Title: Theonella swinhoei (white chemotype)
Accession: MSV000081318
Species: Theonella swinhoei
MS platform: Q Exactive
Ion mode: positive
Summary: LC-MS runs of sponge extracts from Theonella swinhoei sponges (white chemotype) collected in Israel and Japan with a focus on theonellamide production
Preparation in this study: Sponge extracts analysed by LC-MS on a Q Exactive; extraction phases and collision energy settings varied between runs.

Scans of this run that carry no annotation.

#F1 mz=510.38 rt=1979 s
+++ (30-100%): [255.232]
++ (5-30%): [184.073 256.235]
+ (0-5%): [117.091 133.086 171.138]

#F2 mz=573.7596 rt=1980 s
+++ (30-100%): [157.122 175.133 233.175]
++ (5-30%): [133.086 158.126 159.138 173.118 176.137 251.186 291.218 309.228 367.269 431.154 449.166]
+ (0-5%): [125.001 137.107 169.026 193.143 215.164 227.200 231.159 233.153 234.178 309.279 362.140 447.291 505.337]

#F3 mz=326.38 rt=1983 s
+++ (30-100%): [98.985]
++ (5-30%): [119.086 174.992 326.378]
+ (0-5%): [89.060]

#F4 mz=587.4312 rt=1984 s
+++ (30-100%): [133.086 157.123 175.133 227.200 228.204 304.098 327.290 362.140]
++ (5-30%): [125.000 173.072 174.072 177.112 195.084 202.093 203.093 204.091 231.114 232.114 233.174 264.066 283.262 299.061 305.103 307.264 309.277 363.144 420.183 537.273]

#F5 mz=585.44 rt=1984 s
+++ (30-100%): [227.200]
++ (5-30%): [133.086 157.122 175.133 228.204 233.175 255.232 256.236 257.238 362.140]
+ (0-5%): [173.072 174.072 176.136 195.084 199.169 202.093 203.093 231.114 264.065 283.263 299.062 304.098 307.263 313.274 363.144 389.248 447.293 505.334]

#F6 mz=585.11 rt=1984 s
+++ (30-100%): [227.201 255.232 256.235]
++ (5-30%): [133.086 157.122 175.133 228.204 233.175 257.238 362.140]
+ (0-5%): [159.138 173.072 174.072 176.137 195.084 203.093 231.114 264.065 283.263 291.215 299.062 304.097 307.263 313.274 363.145 389.249 447.292 563.381]

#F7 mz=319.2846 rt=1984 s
+++ (30-100%): [57.071 69.071 71.086 81.070 85.102 89.060 95.086 109.102 237.097 285.242 303.180]
++ (5-30%): [57.034 59.050 67.055 83.086 97.102 111.117 123.117 137.133 149.023 171.014 211.206 221.102 227.200 229.216 255.232 286.246 304.182]

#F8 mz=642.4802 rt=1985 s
+++ (30-100%): [255.232]
++ (5-30%): [89.060 133.086 256.235]
+ (0-5%): [59.050 87.045 95.086 113.060]

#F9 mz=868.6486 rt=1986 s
+++ (30-100%): [157.122 175.133 233.175 588.522 632.546 676.573 720.599 808.649 852.676]
++ (5-30%): [133.086 176.136 299.061 386.326 430.353 448.367 474.377 492.390 518.406 526.483 536.416 570.508 580.442 614.538 624.469 668.495 698.509 764.623 853.678]

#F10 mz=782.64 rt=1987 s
+++ (30-100%): [764.625 782.635]
++ (5-30%): [171.138 175.133 199.169 299.062 307.263 360.310 382.234 386.327 404.337 430.352 448.363 492.390 536.417 544.493 580.444 588.520 589.524 610.455 632.546 633.551 676.572 677.575 720.598 721.601 765.628 766.630]

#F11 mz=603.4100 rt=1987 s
+++ (30-100%): [603.408]
++ (5-30%): [133.086 255.232 256.235 257.238]
+ (0-5%): [125.000 157.122 169.026 171.138 173.059 175.133 177.112 179.064 195.084 227.200 233.175 258.241 264.066 283.262 299.062 300.061 304.097 307.263 309.280 327.289 362.138 420.179 601.394]

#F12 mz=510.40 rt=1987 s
+++ (30-100%): [255.232]
++ (5-30%): [184.073 256.235]
+ (0-5%): [117.091 133.086]

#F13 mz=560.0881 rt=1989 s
+++ (30-100%): [117.091 157.122 175.133 233.174]
++ (5-30%): [118.095 125.000 133.086 149.023 159.138 169.026 171.138 173.060 175.076 176.136 177.112 195.084 213.052 256.264 291.216 299.061 307.263 309.278 341.156 365.247 447.292 505.333 506.283 558.361]

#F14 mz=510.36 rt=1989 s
+++ (30-100%): [255.232]
++ (5-30%): [184.073 256.235]
+ (0-5%): [117.091 133.086]

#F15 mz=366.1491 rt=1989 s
+++ (30-100%): [291.068 309.078]
++ (5-30%): [113.060 227.201 247.078 265.088 292.071 310.081]
+ (0-5%): [57.071 59.050 71.086 81.071 89.060 95.086 189.127 228.204 235.005 248.081 263.072 264.873 266.091 282.884 289.073 293.073 306.091 307.082 311.084 324.101]

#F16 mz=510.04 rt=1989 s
+++ (30-100%): [255.232]
++ (5-30%): [184.073 256.235]
+ (0-5%): [117.091 133.086 171.138]

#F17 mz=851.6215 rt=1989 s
+++ (30-100%): [157.122 175.133]
++ (5-30%): [118.095 133.086 158.126 159.138 173.060 233.174 299.062]
+ (0-5%): [118.088 167.071 173.118 176.136 210.004 219.101 227.200 234.179 245.030 251.186 259.168 291.220 307.263 692.513]

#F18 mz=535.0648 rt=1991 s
+++ (30-100%): [255.232]
++ (5-30%): [117.091 171.138 268.300 299.062 356.316]
+ (0-5%): [115.076 133.086 149.045 167.056 175.133 300.062 344.976 357.319]

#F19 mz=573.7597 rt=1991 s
+++ (30-100%): [157.122 175.133 233.175]
++ (5-30%): [133.086 159.138 176.136 291.217 449.170]
+ (0-5%): [137.107 158.126 166.129 169.026 173.117 193.144 227.200 234.179 251.183 255.152 299.059 307.263 309.226 367.269 431.153 447.292 448.349 473.206]

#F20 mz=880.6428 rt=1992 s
+++ (30-100%): [125.000 133.086 157.122 169.026 175.133]
++ (5-30%): [159.138 167.071 173.060 176.136 177.112 213.052 233.174 257.079 299.061 307.263]
+ (0-5%): [131.071 135.081 149.024 149.060 153.091 158.126 175.076 184.074 227.201 281.051 283.263 300.061 382.234]

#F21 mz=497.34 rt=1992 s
+++ (30-100%): [104.107 184.073]
++ (5-30%): [185.077 227.200 478.329]
+ (0-5%): [105.111 117.091 125.000 133.086 228.204 313.274 327.289]

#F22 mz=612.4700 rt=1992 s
+++ (30-100%): [227.201 255.232]
++ (5-30%): [133.086 228.204 256.235 285.009 299.062 355.070]
+ (0-5%): [133.065 175.133 239.095 283.263 307.263 313.273 356.071 357.068 362.139 579.533]

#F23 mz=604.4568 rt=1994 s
+++ (30-100%): [133.086 157.122 175.133 233.174 299.062 307.263 309.279 362.139]
++ (5-30%): [125.000 169.026 173.059 173.072 174.073 175.076 177.112 179.064 202.092 203.093 227.201 264.065 283.263 304.097 363.144 389.250 420.184 447.292 563.377 588.520]

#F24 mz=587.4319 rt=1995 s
+++ (30-100%): [157.122 175.133 227.201]
++ (5-30%): [133.086 173.072 174.072 176.136 228.204 233.174 264.066 283.263 299.061 304.097 307.263 309.278 313.273 362.140 563.374]
+ (0-5%): [123.117 159.138 231.116 249.062 261.078 305.103 309.226 327.288 420.181 505.331]

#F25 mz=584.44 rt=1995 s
+++ (30-100%): [227.200 255.232 256.235]
++ (5-30%): [133.086 157.122 175.133 228.204 233.175 257.238]
+ (0-5%): [173.071 176.137 264.065 283.263 304.096 307.263 313.272 362.139]

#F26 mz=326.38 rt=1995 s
+++ (30-100%): [98.985]
++ (5-30%): [119.086 174.992 326.378]
+ (0-5%): [89.060 291.068 309.078]

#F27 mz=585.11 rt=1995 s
+++ (30-100%): [227.201]
++ (5-30%): [133.086 157.122 175.133 228.204 233.174 255.232 256.235 257.238 362.140]
+ (0-5%): [173.072 264.065 283.263 299.061 304.097 307.263 563.375]

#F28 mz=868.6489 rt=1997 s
+++ (30-100%): [133.086 157.122 175.133 492.389 536.416 580.442 588.519 632.546 668.494 676.572 720.597 764.625 808.652 852.676]
++ (5-30%): [233.174 254.247 299.062 386.326 430.352 438.431 448.364 474.379 518.405 522.399 526.482 544.495 570.510 624.468]

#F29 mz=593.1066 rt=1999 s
+++ (30-100%): [157.122 175.133 233.175]
++ (5-30%): [133.086 159.138 176.136 255.231 285.009 299.062 309.228 355.069]
+ (0-5%): [125.000 137.106 158.126 167.056 169.026 173.117 227.199 234.178 239.095 251.185 283.262 287.005 291.217 307.262 362.141 367.270 530.848]

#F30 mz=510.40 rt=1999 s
+++ (30-100%): [255.232]
++ (5-30%): [184.073 256.235]
+ (0-5%): [117.091 133.086]

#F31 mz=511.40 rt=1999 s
+++ (30-100%): [255.232]
++ (5-30%): [184.073 256.235]
+ (0-5%): [117.091 133.086 257.238]

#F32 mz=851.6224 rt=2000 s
+++ (30-100%): [133.086 157.122 175.133 233.174 299.061]
++ (5-30%): [118.095 149.023 158.125 159.138 173.060 175.076 176.136 177.112 184.074 219.100 227.200 259.169 285.008 307.263 309.225 826.466]
+ (0-5%): [119.086 134.089 173.117 193.144 211.149 234.179 300.062]

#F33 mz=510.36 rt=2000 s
+++ (30-100%): [255.232]
++ (5-30%): [184.073 256.235]
+ (0-5%): [133.086]

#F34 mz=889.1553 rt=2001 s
+++ (30-100%): [157.122 175.133 233.174]
++ (5-30%): [133.086 159.138 171.138 173.059 176.137 199.169 299.061 367.268]
+ (0-5%): [134.089 149.060 158.125 173.118 175.075 177.091 177.111 215.163 227.199 234.179 285.010 291.215 309.224 342.304 352.899 679.463 843.762]

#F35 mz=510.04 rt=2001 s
+++ (30-100%): [184.073 255.232]
++ (5-30%): [256.235]
+ (0-5%): [117.091 133.086 171.138 185.077]

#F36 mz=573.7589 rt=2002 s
+++ (30-100%): [157.122 175.133 233.175]
++ (5-30%): [125.000 133.086 159.138 173.117 176.136 227.200 228.203 251.185 291.216 299.062 307.263 309.227 367.268 382.233 431.155 447.291 449.165 473.200]
+ (0-5%): [149.023 158.126 193.143 234.178 283.262 309.279 450.167]

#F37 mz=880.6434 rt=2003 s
+++ (30-100%): [125.000 133.086 157.122 169.026 175.133 299.061]
++ (5-30%): [134.090 149.023 149.060 159.138 173.059 175.076 176.136 177.091 177.112 184.074 233.174 283.262 285.010 307.262 309.279 340.321 367.265]
+ (0-5%): [135.080 158.125 213.051 355.886 422.076]

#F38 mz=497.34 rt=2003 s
+++ (30-100%): [104.107 184.073 227.201]
++ (5-30%): [185.077 228.204 478.329]
+ (0-5%): [105.111 117.091 125.000 133.086 313.274 327.289]

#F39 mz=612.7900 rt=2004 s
+++ (30-100%): [227.201 255.232]
++ (5-30%): [133.086 175.133 256.235 285.009 299.062]
+ (0-5%): [133.065 157.122 203.092 228.204 233.174 239.095 264.065 300.062 304.097 307.263 313.273 355.070 356.070 357.068 362.140]

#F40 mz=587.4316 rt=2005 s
+++ (30-100%): [157.122 175.133 227.201]
++ (5-30%): [133.086 176.137 228.205 233.174]
+ (0-5%): [125.000 149.995 159.139 169.027 177.113 200.848 207.243 212.080 251.185 255.234 264.065 299.061 306.200 307.264 308.297 362.137]

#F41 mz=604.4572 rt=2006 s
+++ (30-100%): [157.122 175.133 233.175]
++ (5-30%): [125.000 133.086 159.138 169.026 173.072 174.072 175.075 176.137 179.064 251.185 264.065 291.216 299.062 304.096 307.263 309.227 309.279 362.139 363.145 367.269 389.250 447.293 505.335 563.377 588.519]

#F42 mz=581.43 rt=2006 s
+++ (30-100%): [175.133 255.232]
++ (5-30%): [125.000 133.086 157.122 233.175 256.235]
+ (0-5%): [159.138 169.026 171.138 173.118 176.136 177.112 227.200 234.179 283.264 291.216 299.061 307.263 309.227 309.279 367.269 389.251 447.291 477.824 495.834 505.335 563.371]

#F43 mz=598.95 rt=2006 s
+++ (30-100%): [175.133 255.232]
++ (5-30%): [133.086 157.122 233.175 256.235]
+ (0-5%): [159.138 171.138 176.136 227.200 251.186 257.238 291.216 309.227 367.269 447.294 505.335 563.377]

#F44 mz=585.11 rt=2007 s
+++ (30-100%): [227.200]
++ (5-30%): [133.086 157.122 175.133 228.204 233.175 255.231]
+ (0-5%): [256.235 307.261 313.274 362.137]

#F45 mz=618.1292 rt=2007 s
+++ (30-100%): [133.086 157.122 175.133 227.200 233.174 299.062 307.263 309.278 486.393]
++ (5-30%): [149.023 159.138 169.026 173.060 174.072 176.136 177.112 195.083 203.092 264.066 300.062 304.096 308.266 309.227 323.258 362.138 420.179 447.292 616.465]

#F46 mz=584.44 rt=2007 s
+++ (30-100%): [227.200]
++ (5-30%): [133.086 175.133 228.204 255.232 256.236]
+ (0-5%): [157.122 233.174 264.066 283.263 299.061 307.263 313.273 362.141]

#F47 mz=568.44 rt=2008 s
+++ (30-100%): [227.200 255.232]
++ (5-30%): [133.086 157.123 175.133 228.203 233.174 256.235]
+ (0-5%): [118.095]

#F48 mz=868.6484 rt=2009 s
+++ (30-100%): [133.086 157.122 175.133 536.417 580.442 588.520 632.547 676.572 720.599 764.624 808.650 852.677]
++ (5-30%): [233.175 254.248 299.061 386.326 430.353 448.364 474.379 492.390 518.405 526.483 544.492 566.426 570.509 624.468 668.495 698.504]

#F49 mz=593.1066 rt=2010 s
+++ (30-100%): [157.122 175.133 233.175]
++ (5-30%): [133.086 158.125 159.138 173.117 176.136 251.185 255.232 285.009 291.216 299.061 309.227 309.278 367.269 473.180]
+ (0-5%): [125.000 137.107 193.144 215.164 234.178 239.095 300.061 307.263 355.070 389.249 447.292]

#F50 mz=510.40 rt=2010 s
+++ (30-100%): [184.073 255.232]
++ (5-30%): [256.235]
+ (0-5%): [133.086 185.077 257.239]

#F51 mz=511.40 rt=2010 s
+++ (30-100%): [255.232]
++ (5-30%): [184.073 256.235]
+ (0-5%): [133.086 185.077 257.238]
